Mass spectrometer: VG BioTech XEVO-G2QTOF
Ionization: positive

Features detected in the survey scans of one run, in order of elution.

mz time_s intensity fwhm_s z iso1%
187.124 724 1.9e2 4 - -
355.408 724 1.9e2 3 - -
536.494 724 1.8e2 2 - -
104.105 724 1.8e2 6 - -
641.546 724 1.3e2 6 - -
509.232 724 1.3e2 15 - -
339.195 724 1.2e2 3 - -
749.503 724 3.5e2 3 - -
485.360 724 2.6e2 7 - -
596.501 724 2.4e2 5 - -
684.579 724 2.3e2 6 - -
684.547 724 2.2e2 3 - -
773.612 724 1.5e2 5 - -
179.066 724 1.2e2 7 - -
508.448 725 1.6e2 4 - -
381.167 725 1.6e2 12 - -
580.522 725 1.2e2 4 - -
365.170 725 2.5e2 4 - -
170.098 725 2.5e2 10 - -
508.464 725 2.1e2 3 - -
530.388 725 1.8e2 3 - -
618.453 725 1.7e2 5 - -
640.543 726 3.1e2 5 - -
441.342 726 1.8e2 5 - -
242.286 726 3.2e2 9 - -
326.383 726 1.3e2 8 - -
464.426 726 1.2e2 4 - -
335.189 728 1.7e2 4 - -
275.988 728 1.4e2 4 - -
149.027 728 1.3e2 8 - -
536.486 728 1.3e2 6 - -
428.381 728 3.8e2 5 - -
347.183 728 3.1e2 4 - -
466.328 728 2.5e2 4 - -
79.021 728 2.5e2 4 - -
115.086 728 1.2e2 17 - -
466.347 729 1.9e2 3 - -
246.122 729 1.6e2 5 - -
367.188 729 2.7e2 2 - -
142.124 729 2.4e2 4 - -
